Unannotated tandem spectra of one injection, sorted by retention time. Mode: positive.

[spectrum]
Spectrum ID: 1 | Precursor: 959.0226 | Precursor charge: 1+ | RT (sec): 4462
mz, Abund
97.1010, 684
107.0480, 356
109.1010, 1000
111.1155, 337
128.1243, 408
150.8407, 348
218.8391, 321
243.1743, 912
296.3292, 539
298.3131, 414
300.3259, 560
369.3493, 336
538.5948, 487
767.9489, 320
778.0417, 311
884.9847, 366
940.0262, 673
941.0153, 856

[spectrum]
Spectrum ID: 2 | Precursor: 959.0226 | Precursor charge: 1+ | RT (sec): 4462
mz, Abund
538.8472, 35
866.2638, 23
906.3256, 96
924.2455, 1000
925.2983, 28
940.4138, 166
941.3552, 259
942.3041, 363

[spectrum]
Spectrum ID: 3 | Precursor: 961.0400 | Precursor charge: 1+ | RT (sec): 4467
mz, Abund
538.8437, 37
539.8209, 34
606.9077, 207
607.8486, 50
663.0149, 39
887.3477, 22
900.3439, 33
905.3549, 28
908.2148, 118
924.6359, 23
926.2025, 1000
927.1823, 28
942.2953, 88
943.4478, 354
944.2664, 702

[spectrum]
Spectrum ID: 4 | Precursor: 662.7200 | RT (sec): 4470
mz, Abund
602.8248, 43
644.8899, 1000
645.8927, 338

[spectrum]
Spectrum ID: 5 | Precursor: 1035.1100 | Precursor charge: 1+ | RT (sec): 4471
mz, Abund
614.8212, 122
615.7717, 93
665.2350, 67
666.0341, 164
922.9969, 71
965.3947, 93
967.3071, 107
977.3116, 94
978.2274, 78
979.1697, 1000
986.1592, 93
989.3015, 70
999.1909, 75
1000.3624, 74
1001.6208, 96
1002.2499, 149
1017.2472, 732
1018.2173, 152

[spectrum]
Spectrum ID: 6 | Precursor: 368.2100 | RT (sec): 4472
mz, Abund
211.2212, 125
222.2470, 168
252.8761, 161
265.3255, 107
268.0743, 110
309.3394, 180
311.3585, 311
312.6882, 118
314.8378, 117
326.3432, 354
338.2982, 110
340.4032, 300
351.3793, 1000
352.3482, 104
353.3570, 122

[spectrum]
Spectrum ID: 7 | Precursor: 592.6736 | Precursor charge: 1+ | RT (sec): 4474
mz, Abund
591.6635, 136
592.3419, 5
592.3839, 5
592.4283, 6
592.4705, 6
592.5126, 6
592.6742, 1000
592.8234, 5
592.8639, 7
592.9062, 6
592.9498, 5

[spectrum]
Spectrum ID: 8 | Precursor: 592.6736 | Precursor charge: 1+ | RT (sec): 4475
mz, Abund
592.0491, 180
592.9554, 1000

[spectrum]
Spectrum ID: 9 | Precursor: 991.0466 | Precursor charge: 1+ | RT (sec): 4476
mz, Abund
121.0998, 1000
132.0709, 759
169.9791, 928
298.0376, 826
304.8898, 800
369.6868, 829
508.7572, 834
639.8022, 928
646.6039, 746
646.9250, 801
835.0840, 804
899.5269, 966
974.1676, 846

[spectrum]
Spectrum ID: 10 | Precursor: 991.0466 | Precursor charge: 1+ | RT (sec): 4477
mz, Abund
665.0676, 75
689.7124, 67
690.9890, 58
692.0093, 78
720.0415, 56
907.3400, 55
908.3052, 55
926.3346, 134
931.1221, 89
931.9041, 60
933.2485, 141
935.3983, 65
938.4152, 78
945.2494, 58
956.1276, 188
973.2000, 1000
974.1871, 339
975.7367, 87

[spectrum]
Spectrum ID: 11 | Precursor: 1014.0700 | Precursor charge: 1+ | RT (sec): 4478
mz, Abund
659.9188, 25
883.8198, 40
901.7698, 28
940.3425, 44
953.3159, 44
954.2030, 60
956.2567, 41
957.3635, 30
958.2583, 182
968.4929, 36
978.4208, 122
979.3711, 63
980.2588, 47
981.5476, 27
986.4591, 23
995.5052, 171
996.3779, 1000
997.4865, 136

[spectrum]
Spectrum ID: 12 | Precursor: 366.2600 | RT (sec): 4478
mz, Abund
95.0854, 1000
97.1013, 644
109.1003, 887
123.1161, 759
154.9576, 530
164.0437, 576
185.0438, 484
207.7619, 597
260.0908, 473
268.2994, 727
296.2973, 545
320.2928, 590
349.3400, 561

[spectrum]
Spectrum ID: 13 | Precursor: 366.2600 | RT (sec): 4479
mz, Abund
127.9694, 48
154.1911, 31
155.9875, 45
225.2339, 91
279.2849, 88
297.3585, 46
303.2415, 65
304.1797, 37
306.3379, 281
307.1936, 41
320.3080, 124
325.3084, 46
328.3636, 34
330.3956, 110
331.3161, 90
347.3976, 81
348.4177, 1000
349.3856, 679

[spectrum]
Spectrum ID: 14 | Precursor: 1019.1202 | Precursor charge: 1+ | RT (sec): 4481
mz, Abund
97.1021, 751
112.8959, 606
137.9090, 629
166.1325, 543
193.0487, 567
236.7385, 581
265.8343, 622
313.7382, 569
408.2160, 642
620.7060, 648
788.1825, 756
844.3914, 537
878.2992, 860
903.8618, 719
949.6110, 633
1001.0534, 1000

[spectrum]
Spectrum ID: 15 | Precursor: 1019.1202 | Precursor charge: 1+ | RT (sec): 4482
mz, Abund
607.9501, 34
959.0515, 36
963.2191, 63
964.2452, 44
966.4949, 24
970.2444, 25
983.3286, 106
984.3436, 60
1000.3892, 43
1001.4006, 1000
1002.3401, 78

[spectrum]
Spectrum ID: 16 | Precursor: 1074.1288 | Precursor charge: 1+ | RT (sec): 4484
mz, Abund
775.1952, 59
822.2463, 54
949.5569, 59
998.1447, 467
999.2064, 54
1004.4117, 95
1012.4200, 62
1015.3778, 62
1017.3446, 63
1018.4091, 69
1019.3085, 235
1022.2894, 114
1028.1443, 1000
1029.1849, 59
1040.2401, 237
1056.2950, 182
1057.4589, 743
1058.3878, 277

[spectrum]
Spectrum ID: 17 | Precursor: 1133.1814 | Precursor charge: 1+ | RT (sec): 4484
mz, Abund
123.1167, 52
154.8613, 43
166.0873, 47
344.9659, 43
403.7187, 43
486.1038, 57
504.9995, 47
516.8845, 49
552.6072, 64
671.7422, 48
789.5841, 47
860.8682, 46
873.6531, 56
1077.0383, 45
1115.1729, 99
1133.1837, 1000

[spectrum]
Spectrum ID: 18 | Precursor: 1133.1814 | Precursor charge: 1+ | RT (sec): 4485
mz, Abund
524.8443, 83
525.9626, 91
552.8783, 174
553.8723, 124
580.9401, 122
581.9221, 106
608.9249, 128
609.9964, 94
1007.3401, 39
1021.1373, 109
1032.4445, 38
1035.6196, 46
1073.4318, 44
1074.3513, 80
1075.5753, 82
1077.3733, 1000
1098.4249, 44
1115.5148, 339

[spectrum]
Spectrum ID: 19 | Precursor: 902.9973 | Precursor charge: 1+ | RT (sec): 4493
mz, Abund
184.0731, 115
185.0769, 18
300.3250, 16
323.3266, 8
328.3552, 8
356.3876, 22
588.6500, 13
589.6495, 22
590.6588, 29
594.6520, 22
603.5396, 12
646.7206, 15
647.7247, 10
650.7048, 8
872.9581, 8
883.9745, 25
884.9833, 54
902.9934, 1000

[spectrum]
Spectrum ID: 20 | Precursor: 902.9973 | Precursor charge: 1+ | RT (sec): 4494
mz, Abund
590.0060, 82
591.1102, 81
595.0201, 52
603.8624, 229
619.0942, 46
651.0254, 61
666.4918, 90
667.1708, 69
829.3164, 34
843.1201, 53
845.1306, 66
867.7061, 35
868.3894, 66
871.2036, 36
873.2241, 40
884.4667, 242
885.3303, 810
886.3041, 1000

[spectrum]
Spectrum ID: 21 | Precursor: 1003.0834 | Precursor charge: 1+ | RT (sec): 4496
mz, Abund
493.9552, 48
550.6937, 91
676.8730, 44
875.6136, 39
891.1748, 46
910.3690, 42
919.0874, 53
940.2078, 43
943.5648, 97
945.0148, 88
947.3555, 44
948.1655, 48
950.2197, 85
957.4590, 53
968.2968, 476
971.4034, 41
985.2671, 1000
986.2415, 346

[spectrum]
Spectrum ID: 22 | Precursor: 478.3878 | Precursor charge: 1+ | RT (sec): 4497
mz, Abund
102.1043, 74
347.3431, 49
377.4543, 62
393.4636, 48
403.7131, 49
415.2213, 53
417.4401, 57
420.4964, 80
432.5020, 55
435.7231, 67
436.8701, 86
442.4561, 59
443.4701, 116
446.4867, 72
450.4821, 96
460.4793, 1000
461.5098, 626
462.7229, 57

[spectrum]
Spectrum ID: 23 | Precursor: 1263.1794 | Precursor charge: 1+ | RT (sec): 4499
mz, Abund
95.0853, 1000
109.1008, 624
121.1014, 891
122.8904, 408
149.0709, 383
236.7291, 408
258.2831, 450
285.0522, 480
288.7381, 484
639.8823, 388
851.7212, 486
1056.5436, 452
1186.2897, 487
1233.5448, 526
1238.3304, 433

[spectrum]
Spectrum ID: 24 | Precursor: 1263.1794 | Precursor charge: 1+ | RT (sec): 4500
mz, Abund
531.7294, 82
545.7544, 77
938.2886, 91
1009.9806, 123
1111.5475, 81
1133.4719, 75
1134.5382, 139
1192.6736, 84
1204.6266, 423
1205.5536, 126
1206.6307, 344
1207.6726, 74
1218.8395, 114
1231.2631, 84
1234.4835, 77
1245.6782, 359
1246.7721, 1000
1247.6155, 748

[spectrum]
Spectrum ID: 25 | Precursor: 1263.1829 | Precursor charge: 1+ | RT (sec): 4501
mz, Abund
545.7203, 80
652.7927, 110
726.9929, 76
734.0380, 70
1054.2048, 75
1163.3975, 103
1175.6549, 77
1202.8650, 139
1203.7292, 69
1204.7064, 153
1205.6741, 243
1207.5374, 187
1227.6121, 106
1231.6631, 102
1233.1361, 227
1244.6959, 464
1245.6378, 1000
1246.5826, 661

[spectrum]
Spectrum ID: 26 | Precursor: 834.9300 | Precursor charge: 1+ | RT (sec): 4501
mz, Abund
268.2997, 16
272.2945, 70
273.2977, 50
282.3149, 15
296.3306, 35
297.3341, 29
300.3255, 156
301.3289, 117
302.3318, 20
328.3568, 45
329.3603, 41
352.3927, 15
353.3961, 15
356.3882, 61
357.3913, 59
815.9108, 30
816.9164, 43
834.9286, 1000

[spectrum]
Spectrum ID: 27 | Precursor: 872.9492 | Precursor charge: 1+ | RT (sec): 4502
mz, Abund
95.0857, 29
109.1014, 23
114.0915, 18
123.1165, 26
124.9999, 40
184.0730, 793
854.9282, 62
872.9518, 1000

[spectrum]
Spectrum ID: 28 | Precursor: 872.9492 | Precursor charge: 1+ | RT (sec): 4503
mz, Abund
184.2094, 141
573.7988, 65
575.7487, 109
603.7631, 39
636.9712, 300
687.8101, 780
773.2002, 39
812.9286, 38
813.9595, 46
814.9868, 76
816.3878, 71
831.1188, 41
837.1375, 71
838.3082, 67
845.5121, 36
855.0986, 1000
856.1073, 550
857.1450, 39

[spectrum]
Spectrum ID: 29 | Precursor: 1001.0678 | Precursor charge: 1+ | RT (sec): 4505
mz, Abund
538.9446, 94
590.8956, 40
689.0063, 38
915.4722, 39
927.3313, 134
928.3812, 38
941.4412, 52
942.2437, 47
943.2054, 64
948.5951, 68
955.2482, 49
959.4264, 65
965.3145, 108
966.4143, 716
971.1735, 36
982.3557, 106
983.4058, 1000
984.3480, 365

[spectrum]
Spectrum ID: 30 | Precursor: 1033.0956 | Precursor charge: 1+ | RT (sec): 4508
mz, Abund
171.0714, 73
184.0728, 1000
195.9389, 69
200.9197, 67
252.8953, 82
254.9412, 91
483.5442, 78
543.5286, 77
563.1347, 87
816.0414, 90

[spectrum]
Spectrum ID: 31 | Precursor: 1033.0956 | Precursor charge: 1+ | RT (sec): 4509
mz, Abund
579.8307, 61
663.9855, 75
664.8024, 60
783.0903, 79
800.1890, 67
865.1774, 71
962.4690, 88
968.4349, 104
976.1903, 58
977.3798, 66
980.5139, 139
984.0800, 111
998.4802, 61
1000.1659, 467
1014.3944, 182
1015.3408, 1000
1016.2008, 210
1027.0409, 54

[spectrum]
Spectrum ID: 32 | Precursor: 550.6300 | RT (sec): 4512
mz, Abund
300.3253, 6
550.6326, 1000

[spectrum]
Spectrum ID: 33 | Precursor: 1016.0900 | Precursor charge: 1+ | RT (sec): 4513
mz, Abund
178.9270, 720
184.0732, 767
213.8802, 968
224.1378, 807
239.0533, 742
249.9014, 1000
260.7717, 759
317.8108, 874
328.8566, 803
390.1998, 841
589.7411, 866
695.0685, 767
891.7859, 924
992.8155, 794

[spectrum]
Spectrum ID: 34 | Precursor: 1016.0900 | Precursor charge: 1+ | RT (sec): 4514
mz, Abund
493.5522, 36
549.7045, 41
652.3852, 49
764.1277, 39
891.4729, 44
911.3284, 40
922.1256, 34
939.7118, 47
941.7937, 64
956.1920, 114
960.4041, 78
971.0908, 40
972.5668, 59
980.3878, 117
981.3314, 226
998.2690, 1000
999.3257, 520
1000.2874, 70

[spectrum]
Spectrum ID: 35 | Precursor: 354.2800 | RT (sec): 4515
mz, Abund
103.1044, 1000
175.1761, 591
294.2382, 24
335.7959, 25
337.4012, 365

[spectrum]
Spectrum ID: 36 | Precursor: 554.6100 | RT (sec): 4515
mz, Abund
296.3309, 425
297.3343, 522
298.3377, 53
300.3257, 46
301.3292, 59
535.6000, 265
536.6041, 60
554.6141, 1000

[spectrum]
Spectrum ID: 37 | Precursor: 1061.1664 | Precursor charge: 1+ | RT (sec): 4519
mz, Abund
117.1516, 136
120.0147, 130
184.0726, 1000
185.0770, 180
203.0495, 133
249.7978, 152
260.8021, 122
277.9606, 144
344.2938, 129
456.3717, 123
607.6640, 194
674.9977, 148
732.8308, 126
791.2972, 117
886.0466, 122
908.1249, 153
946.0685, 147
1043.1432, 224

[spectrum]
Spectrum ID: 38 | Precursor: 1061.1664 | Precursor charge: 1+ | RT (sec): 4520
mz, Abund
374.1817, 26
606.9781, 35
608.0207, 42
707.1848, 28
949.3635, 24
1006.3204, 37
1020.3522, 20
1025.4783, 92
1026.4950, 58
1042.6139, 83
1043.4955, 1000
1044.2668, 63

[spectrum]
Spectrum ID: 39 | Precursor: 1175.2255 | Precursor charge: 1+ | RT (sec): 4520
mz, Abund
96.0916, 63
106.9227, 54
115.8630, 45
147.8319, 54
217.9606, 65
258.0816, 48
303.2488, 53
395.6646, 57
749.8298, 58
770.9656, 67
903.3604, 50
918.6253, 60
1029.6477, 59
1034.5325, 62
1071.1062, 64
1154.0724, 56
1175.2158, 1000

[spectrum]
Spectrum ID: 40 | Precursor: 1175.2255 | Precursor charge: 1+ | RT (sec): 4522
mz, Abund
553.8682, 93
594.8122, 68
615.4819, 57
623.9010, 160
921.8307, 69
922.9773, 120
1030.6696, 66
1049.5720, 68
1063.2646, 210
1077.4591, 94
1115.4392, 121
1117.5793, 107
1119.2136, 965
1119.9995, 80
1120.6754, 63
1139.6018, 94
1157.5353, 1000
1158.8564, 95

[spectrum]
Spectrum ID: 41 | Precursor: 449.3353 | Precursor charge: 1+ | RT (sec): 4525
mz, Abund
123.0942, 31
141.0381, 56
164.2038, 36
193.0049, 36
225.2437, 30
290.3103, 44
349.4053, 45
350.3690, 30
352.4247, 32
365.8291, 41
389.3614, 233
391.3734, 108
399.8401, 44
407.4666, 39
421.4539, 81
431.5066, 1000
432.4571, 190
433.3252, 81

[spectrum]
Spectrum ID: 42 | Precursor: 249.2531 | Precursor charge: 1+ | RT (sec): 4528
mz, Abund
118.1840, 330
132.1579, 1000
132.7898, 141
231.3170, 46

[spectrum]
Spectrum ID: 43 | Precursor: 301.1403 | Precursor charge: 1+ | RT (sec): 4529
mz, Abund
140.1427, 13
240.2314, 16
244.1796, 20
245.0776, 16
277.8254, 13
282.3152, 33
294.8285, 8
301.1404, 1000

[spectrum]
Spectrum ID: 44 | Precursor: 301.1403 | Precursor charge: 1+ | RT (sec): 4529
mz, Abund
113.0790, 98
167.2127, 107
171.1939, 120
191.2278, 187
193.2362, 215
198.1982, 117
201.1773, 235
203.8340, 146
209.1506, 139
217.2184, 166
241.2859, 1000
242.1688, 249
243.2662, 282
255.2321, 787
259.2155, 99
269.3142, 90
273.3369, 223
284.3270, 594

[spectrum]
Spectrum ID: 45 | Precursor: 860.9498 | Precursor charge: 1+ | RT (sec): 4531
mz, Abund
272.2941, 8
282.3152, 24
296.3306, 55
300.3255, 230
328.3567, 19
338.3773, 17
352.3929, 36
356.3881, 154
842.9406, 44
860.9502, 1000

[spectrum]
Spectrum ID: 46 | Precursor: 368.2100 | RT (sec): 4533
mz, Abund
94.9684, 155
121.1551, 160
232.1015, 180
281.2638, 199
293.3580, 139
296.3296, 381
298.6920, 269
308.3725, 1000
312.3794, 484
319.3974, 289
322.7254, 296
323.3840, 247
325.3413, 142

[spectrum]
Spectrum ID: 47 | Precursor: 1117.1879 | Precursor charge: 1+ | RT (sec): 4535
mz, Abund
485.5461, 126
579.8702, 126
783.0212, 80
789.6815, 85
809.2417, 112
863.3199, 117
864.9800, 218
893.2728, 83
901.3508, 84
910.4182, 87
915.2618, 86
954.9292, 80
1005.2052, 160
1057.2986, 156
1061.1505, 96
1082.5071, 108
1099.5011, 1000
1100.4401, 122

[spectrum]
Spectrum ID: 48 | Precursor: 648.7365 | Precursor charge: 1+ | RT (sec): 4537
mz, Abund
648.3957, 156
649.0876, 1000

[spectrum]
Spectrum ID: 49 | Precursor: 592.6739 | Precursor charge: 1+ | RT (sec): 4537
mz, Abund
591.6628, 304
592.2985, 6
592.3394, 5
592.3854, 6
592.4264, 6
592.4709, 7
592.5133, 7
592.6737, 1000
592.8234, 6
592.8639, 7
592.9059, 6
592.9491, 5

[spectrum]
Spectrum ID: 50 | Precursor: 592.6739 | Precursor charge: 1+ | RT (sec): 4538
mz, Abund
574.6693, 1000

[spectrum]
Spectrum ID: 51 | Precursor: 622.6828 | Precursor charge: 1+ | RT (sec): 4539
mz, Abund
604.8930, 1000
605.9473, 77

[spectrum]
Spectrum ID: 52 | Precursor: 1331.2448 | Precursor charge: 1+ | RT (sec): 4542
mz, Abund
507.7011, 85
551.9017, 93
665.9670, 142
734.0320, 78
750.0698, 84
886.3407, 95
900.1835, 129
918.2662, 97
954.3699, 80
1090.5427, 89
1108.5192, 76
1158.5321, 126
1219.8693, 107
1270.5641, 85
1291.7368, 95
1312.8649, 710
1313.7323, 681
1314.6892, 1000

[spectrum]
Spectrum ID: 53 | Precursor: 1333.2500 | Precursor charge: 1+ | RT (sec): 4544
mz, Abund
692.9850, 106
694.7520, 410
708.8408, 100
720.8555, 91
723.0538, 449
750.9642, 188
960.4364, 92
1218.1556, 152
1234.5455, 177
1245.2128, 152
1260.7631, 111
1273.6167, 253
1297.2734, 103
1297.9283, 174
1303.4683, 103
1314.8882, 213
1315.7603, 984
1316.7042, 1000

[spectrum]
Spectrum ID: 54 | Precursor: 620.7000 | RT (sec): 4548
mz, Abund
602.8168, 1000

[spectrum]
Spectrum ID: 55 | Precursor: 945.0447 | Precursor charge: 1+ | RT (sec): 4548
mz, Abund
97.1012, 25
193.0865, 21
356.3826, 29
427.8154, 18
517.8138, 25
631.1383, 18
685.6913, 24
728.7466, 23
747.7371, 22
793.0571, 21
859.2062, 28
889.7809, 22
905.8469, 25
926.0138, 30
927.0029, 81
945.0344, 1000

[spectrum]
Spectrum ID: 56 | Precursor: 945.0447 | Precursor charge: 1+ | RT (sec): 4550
mz, Abund
632.9340, 30
645.8890, 33
782.8849, 33
821.1147, 38
857.8615, 31
859.8412, 60
871.2745, 42
885.0312, 44
886.1575, 51
887.0250, 36
899.5529, 40
901.4453, 32
910.0729, 49
913.4380, 37
915.3457, 73
926.2391, 123
927.2841, 609
928.2244, 1000

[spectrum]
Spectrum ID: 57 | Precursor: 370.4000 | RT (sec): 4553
mz, Abund
132.1562, 293
133.0546, 116
135.1466, 178
195.2137, 468
234.2776, 271
269.2668, 155
271.3020, 155
274.3142, 133
282.2610, 294
284.9781, 152
295.2036, 217
308.3092, 231
311.3087, 575
312.3395, 129
313.2568, 212
328.3814, 371
329.1295, 1000
334.3456, 369

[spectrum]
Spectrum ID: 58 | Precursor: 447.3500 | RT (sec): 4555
mz, Abund
99.1295, 194
141.1465, 575
149.0056, 61
235.2852, 26
275.2716, 23
289.1769, 1000
307.3405, 304
347.7721, 25
387.4073, 49
389.4480, 70
391.4388, 32
402.4023, 24
405.4575, 50
412.4876, 25
429.5215, 311
430.4135, 133
431.2376, 547
432.0418, 36

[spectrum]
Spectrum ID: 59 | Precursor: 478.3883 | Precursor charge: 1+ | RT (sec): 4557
mz, Abund
347.3512, 105
377.3860, 140
391.4491, 115
393.4850, 145
398.1655, 91
404.4005, 90
405.2213, 121
406.6768, 231
415.5023, 218
418.4899, 167
419.3854, 288
420.4183, 447
422.5108, 152
435.8752, 117
441.9027, 125
450.8869, 163
459.9423, 997
461.4600, 1000

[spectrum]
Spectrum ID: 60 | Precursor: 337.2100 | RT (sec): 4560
mz, Abund
168.9678, 279
179.1390, 586
179.9132, 427
195.2287, 337
220.1242, 368
221.2611, 286
235.1553, 403
237.2956, 560
238.2300, 474
239.1384, 247
261.7573, 401
279.3419, 1000
292.7777, 273
295.0621, 936

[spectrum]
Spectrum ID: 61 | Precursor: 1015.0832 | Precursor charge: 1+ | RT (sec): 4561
mz, Abund
607.7814, 24
612.0267, 22
716.1902, 26
868.4550, 27
902.4404, 23
929.2123, 32
954.7555, 28
955.4700, 43
956.2241, 21
969.4181, 36
980.3665, 33
985.4692, 47
997.3264, 452
998.3893, 1000

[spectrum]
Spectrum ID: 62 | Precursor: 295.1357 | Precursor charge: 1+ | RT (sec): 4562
mz, Abund
178.1996, 94
178.9909, 31
185.1601, 32
194.2141, 36
196.2469, 566
207.2051, 46
219.2691, 43
220.2761, 51
221.0803, 43
239.1407, 83
249.3101, 21
253.2970, 31
277.3300, 1000

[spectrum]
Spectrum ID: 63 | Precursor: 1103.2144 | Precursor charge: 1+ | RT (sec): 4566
mz, Abund
524.6106, 147
554.0117, 113
570.6601, 134
606.9836, 279
608.8430, 170
784.0343, 106
791.6432, 144
820.9550, 159
851.1935, 168
893.6057, 152
979.3994, 171
1003.2833, 117
1041.4183, 215
1043.1040, 105
1055.1646, 104
1060.6422, 158
1067.2463, 159
1085.3492, 1000

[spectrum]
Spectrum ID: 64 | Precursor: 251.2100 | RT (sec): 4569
mz, Abund
99.0321, 133
117.1346, 240
132.1674, 213
137.1547, 115
139.1854, 1000
141.1395, 117
148.9308, 172
149.8318, 81
155.0266, 264
163.1496, 98
167.2013, 86
173.2194, 73
176.0154, 119
177.1812, 197
181.1252, 73
195.1603, 469
205.1972, 292

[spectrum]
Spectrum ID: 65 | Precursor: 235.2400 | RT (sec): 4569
mz, Abund
98.1343, 125
113.1436, 102
145.1455, 23
147.0815, 30
161.1845, 103
175.2061, 432
176.0145, 147
179.1702, 191
191.8726, 153
193.1237, 1000
194.0585, 94
219.7679, 24
232.0708, 22

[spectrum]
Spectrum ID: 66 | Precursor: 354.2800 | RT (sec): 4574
mz, Abund
103.1371, 1000
175.2039, 637

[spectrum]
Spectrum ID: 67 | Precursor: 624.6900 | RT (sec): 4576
mz, Abund
368.6667, 62
566.4326, 68
568.6254, 110
606.0000, 578
606.9209, 1000
607.8452, 47

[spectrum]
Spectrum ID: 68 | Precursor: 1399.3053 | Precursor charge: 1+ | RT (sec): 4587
mz, Abund
792.2653, 277
847.3760, 147
848.4977, 166
851.6636, 164
875.3835, 145
886.1088, 159
1023.4760, 218
1072.6779, 169
1147.3284, 158
1148.4536, 206
1165.9958, 200
1187.6230, 140
1342.5137, 152
1344.7784, 203
1382.1453, 776
1382.9065, 912
1383.5875, 1000
1388.5619, 287

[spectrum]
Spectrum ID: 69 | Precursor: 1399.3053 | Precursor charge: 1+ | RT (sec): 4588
mz, Abund
543.6707, 161
608.7979, 219
737.8284, 144
763.0812, 267
777.1200, 299
791.0255, 401
820.2914, 283
848.3771, 240
1146.2819, 366
1286.5583, 174
1339.6998, 207
1340.8390, 147
1343.4513, 341
1352.8511, 161
1356.5450, 283
1380.8057, 225
1381.9211, 1000
1382.7576, 437

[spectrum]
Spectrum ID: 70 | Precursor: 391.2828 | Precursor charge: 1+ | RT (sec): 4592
mz, Abund
113.1379, 344
148.9891, 963
167.0600, 193
261.1300, 236
278.0395, 30
279.2331, 1000
307.2945, 49
373.4054, 81

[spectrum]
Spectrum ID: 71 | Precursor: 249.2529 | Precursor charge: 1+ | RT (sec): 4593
mz, Abund
132.1552, 1000
231.2600, 32

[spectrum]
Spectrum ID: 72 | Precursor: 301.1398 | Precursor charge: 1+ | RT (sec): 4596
mz, Abund
101.0497, 459
137.1065, 216
153.0422, 348
179.2274, 822
181.2175, 1000
185.2163, 338
189.2089, 438
204.1984, 313
204.9988, 412
215.2732, 229
221.8268, 477
227.2846, 342
242.3051, 750
258.2169, 330
272.8076, 599

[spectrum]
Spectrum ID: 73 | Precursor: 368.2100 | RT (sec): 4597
mz, Abund
86.1127, 83
173.1374, 35
211.2032, 31
226.2266, 38
227.2425, 42
246.8836, 43
258.3048, 73
308.2384, 261
310.2950, 154
312.2932, 52
323.3968, 40
326.1297, 65
327.2810, 42
333.3057, 59
349.4281, 190
350.3915, 1000
351.3717, 417
353.4356, 38

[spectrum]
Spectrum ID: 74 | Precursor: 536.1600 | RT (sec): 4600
mz, Abund
149.0446, 433
167.0552, 140
221.0846, 69
223.0632, 89
281.0506, 538
299.0612, 1000
320.9183, 119
341.0177, 64
344.9757, 150
358.8428, 93
359.0273, 167
415.0356, 532
417.8564, 389
434.8601, 68
451.8631, 101
476.7581, 94
476.8696, 733
503.1054, 71

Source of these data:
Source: Homo sapiens
Mass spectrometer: LTQ Orbitrap Velos
Study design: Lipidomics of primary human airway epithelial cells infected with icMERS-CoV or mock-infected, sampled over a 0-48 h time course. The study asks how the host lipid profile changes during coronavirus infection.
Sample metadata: method: lipidomics LC-MS/MS positive mode, HSS T3 column, LTQ Orbitrap Velos; treatment: mock infection; material: primary human airway epithelial cells; time: 0 h
Data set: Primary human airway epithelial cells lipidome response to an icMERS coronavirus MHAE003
